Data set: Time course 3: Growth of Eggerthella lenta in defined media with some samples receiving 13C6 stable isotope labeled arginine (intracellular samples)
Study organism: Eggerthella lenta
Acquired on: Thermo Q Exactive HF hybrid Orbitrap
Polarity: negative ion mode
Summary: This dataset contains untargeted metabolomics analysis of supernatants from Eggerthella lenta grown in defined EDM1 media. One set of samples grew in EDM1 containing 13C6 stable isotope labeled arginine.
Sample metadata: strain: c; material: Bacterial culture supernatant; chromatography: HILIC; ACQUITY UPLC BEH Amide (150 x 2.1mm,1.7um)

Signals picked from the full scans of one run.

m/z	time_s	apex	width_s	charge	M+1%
394.8910	540	2.9e4	16	-	-
146.9985	540	2.8e4	20	-	-
187.8611	540	2.8e4	18	-	-
148.9702	540	2.6e4	20	-	-
194.9243	540	2.5e4	24	-	-
332.8696	540	2.2e4	16	-	-
136.8631	540	2.1e4	22	-	-
170.8333	540	1.9e4	16	-	-
328.9040	540	1.8e4	15	-	-
285.9088	540	1.8e4	21	-	-
315.8336	540	1.6e4	17	-	-
239.9033	540	1.4e4	23	-	-
146.9588	540	1.2e4	15	-	-
408.8237	540	1.2e4	17	-	-
207.9187	541	4.1e4	20	-	-
160.8420	541	1.8e4	19	-	-
317.8305	541	1.3e4	18	-	-
326.9036	541	4.3e4	21	-	-
180.8997	541	2.7e4	21	-	-
162.8391	541	1.7e4	19	-	-
294.8312	541	1.6e4	19	-	-
147.9630	541	1.6e4	18	-	-
100.9156	541	1.3e4	14	-	-
323.0288	542	6.3e4	5	-	-
214.8799	542	3.6e4	21	-	-
115.9236	542	3.2e4	8	-	-
170.8709	542	1.2e4	19	-	-
132.8679	543	7.2e4	19	-	-
192.9288	543	5.3e4	23	-	-
324.0322	543	4.8e4	5	1	25
146.9342	543	2.3e4	12	-	-
243.8994	543	2.2e4	15	-	-
220.1512	544	2.3e4	5	-	-
91.0071	544	2.0e4	13	-	-
275.9061	544	1.4e4	20	-	-
129.9758	544	1.6e5	21	-	-
119.9470	544	6.8e4	20	-	-
201.9062	544	6.8e4	21	-	-
135.8948	544	2.4e4	22	-	-
316.9480	544	2.2e4	17	-	-
116.9061	544	2.1e4	15	-	-
265.8511	544	1.6e4	18	-	-
236.8876	544	1.5e4	15	-	-
146.9726	544	1.3e4	11	-	-
248.9606	545	4.2e4	18	-	-
61.9975	545	2.7e4	17	-	-
167.8368	545	1.7e4	5	-	-
266.8823	545	1.2e4	9	-	-
169.8341	545	1.2e4	15	-	-
260.9163	546	1.9e4	20	-	-
213.8799	547	1.6e5	21	-	-
215.8769	547	6.3e4	21	-	-
255.8223	547	2.9e4	17	-	-
259.8164	547	1.5e4	18	-	-
178.9033	547	1.4e4	21	-	-
372.0309	548	6.9e4	4	1	30
257.8194	548	3.1e4	17	-	-
448.0263	548	2.3e4	4	-	-
470.0081	548	1.7e4	4	-	-
435.0268	548	1.2e4	3	-	-
449.9740	548	2.3e4	4	-	-
440.0184	548	2.1e4	4	-	-
132.8679	549	5.1e4	4	-	-
254.9266	550	2.4e4	16	-	-
181.9473	551	6.6e4	20	-	-
232.9443	551	3.9e4	17	-	-
264.8821	551	3.9e4	17	-	-
153.8686	551	2.4e4	21	-	-
154.9283	551	2.2e4	19	-	-
116.9527	551	1.8e4	9	-	-
155.8657	551	1.6e4	21	-	-
281.8724	551	1.6e4	18	-	-
164.9571	552	1.7e5	18	-	-
161.9137	552	8.0e4	10	-	-
132.0302	552	5.2e4	6	-	-
316.8538	552	5.0e4	4	-	-
96.9602	552	4.7e4	67	-	-
135.0299	552	4.7e4	3	-	-
284.9161	552	4.7e4	2	-	-
229.9373	552	1.6e5	3	-	-
296.8202	552	1.2e5	3	-	-
233.9301	552	1.0e5	2	-	-
216.8538	552	9.8e4	4	-	-
532.8415	552	9.4e4	2	-	-
210.9626	552	7.8e4	2	-	-
259.8585	552	6.3e4	3	-	-
335.8747	552	5.8e4	3	-	-
346.8429	552	5.6e4	2	-	-
390.8710	552	5.0e4	3	-	-
362.8757	552	4.8e4	2	-	-
564.7787	552	4.4e4	2	-	-
188.9417	552	4.0e4	3	-	-
152.0023	552	3.8e4	7	-	-
186.9341	552	3.4e4	2	-	-
132.9464	552	2.0e4	5	-	-
157.9313	552	1.9e4	2	-	-
217.8540	552	1.4e4	2	-	-
444.8198	553	1.5e5	3	-	-
542.7972	553	7.7e4	12	-	-
630.8191	553	5.7e4	3	-	-
357.8358	553	3.8e4	3	-	-
414.8868	553	2.3e4	12	-	-
398.8867	553	1.9e4	12	-	-
640.7734	553	1.3e4	5	-	-
608.8371	554	1.0e5	12	-	-
158.9254	554	9.2e4	12	-	-
610.8003	554	7.1e4	9	-	-
97.2392	554	4.6e4	8	-	-
96.7012	554	3.9e4	4	-	-
203.1038	554	2.8e4	34	-	-
194.1822	554	2.2e4	10	-	-
79.9669	554	1.9e4	11	-	-
98.9491	554	1.7e4	34	-	-
294.3406	554	1.6e4	6	-	-
496.8635	554	1.6e4	5	-	-
258.0808	554	1.5e4	5	-	-
586.8549	554	1.8e5	9	-	-
512.8234	554	1.7e5	9	-	-
73.2313	554	8.4e4	12	-	-
684.8325	554	7.3e4	7	-	-
73.2327	554	6.3e4	12	-	-
414.8463	554	6.0e4	10	-	-
392.8491	554	3.7e4	12	-	-
642.7755	554	2.2e4	12	-	-
97.7257	554	2.2e4	12	-	-
178.9402	555	7.3e4	6	-	-
123.0089	555	1.4e4	7	-	-
165.0750	555	1.3e4	5	-	-
374.8387	555	3.7e4	9	-	-
490.8820	555	2.6e4	8	-	-
212.0200	555	1.7e4	11	-	-
293.0154	556	8.9e4	8	-	-
80.9633	556	4.1e4	7	-	-
782.8092	556	2.9e4	7	-	-
177.9401	556	1.5e4	9	-	-
195.9508	557	4.8e4	10	-	-
96.9732	557	1.8e5	9	-	-
194.9549	557	1.0e5	9	-	-
194.9601	557	5.8e4	8	-	-
295.8720	557	3.0e4	10	-	-
62.9640	557	1.9e4	10	-	-
156.0303	557	1.8e4	14	-	-
97.7273	557	1.7e4	12	-	-
98.9561	557	1.4e4	6	-	-
128.0083	557	1.3e4	8	-	-
706.8141	558	6.2e4	12	-	-
194.9298	558	3.0e4	6	-	-
176.9459	558	2.5e4	7	-	-
213.0735	558	1.6e4	12	-	-
176.9798	559	4.6e4	9	-	-
91.0069	559	2.7e4	7	-	-
508.9947	559	2.6e4	7	-	-
91.0195	560	6.1e4	12	-	-
258.0808	560	1.6e4	6	-	-
804.7907	560	3.0e4	11	-	-
292.9086	560	2.4e4	4	-	-
455.8131	560	1.9e4	5	-	-
348.8434	560	1.3e4	5	-	-
276.8523	561	2.0e4	12	-	-
640.7740	561	1.3e4	4	-	-
113.9889	562	1.8e4	6	-	-
619.8281	562	1.6e4	4	-	-
128.9596	562	1.5e4	9	-	-
128.0619	562	1.3e4	9	-	-
130.0509	563	1.7e5	22	-	-
387.8463	563	5.2e4	5	-	-
390.8708	563	4.0e4	5	-	-
254.9135	563	2.8e4	12	-	-
243.8636	563	2.6e4	7	-	-
238.8980	563	1.7e4	5	-	-
207.0513	563	1.5e4	6	-	-
496.8642	563	1.4e4	4	-	-
148.9188	563	1.3e4	4	-	-
159.9653	563	2.0e5	5	-	-
237.8978	563	1.8e5	5	-	-
198.8934	563	1.2e5	13	-	-
296.8203	563	1.0e5	6	-	-
210.9625	563	7.4e4	5	-	-
335.8747	563	6.1e4	4	-	-
216.8539	563	5.5e4	6	-	-
179.8845	563	5.0e4	12	-	-
289.8691	563	4.8e4	5	-	-
434.8647	563	4.3e4	2	-	-
446.8206	563	4.3e4	5	-	-
134.8946	563	3.9e4	4	-	-
728.7958	563	3.2e4	7	-	-
362.8755	563	2.8e4	5	-	-
176.0388	563	2.7e4	22	-	-
336.8877	563	2.3e4	3	-	-
544.7977	563	2.3e4	12	-	-
131.0350	563	2.2e4	21	-	-
193.9077	563	2.0e4	5	-	-
337.8233	563	1.9e4	5	-	-
118.9267	563	1.7e4	5	-	-
157.9313	563	1.4e4	3	-	-
232.9313	564	1.6e5	6	1	21
229.9373	564	9.2e4	5	-	-
188.9417	564	3.0e4	4	-	-
134.8652	564	2.0e4	5	-	-
212.1325	564	1.9e4	59	-	-
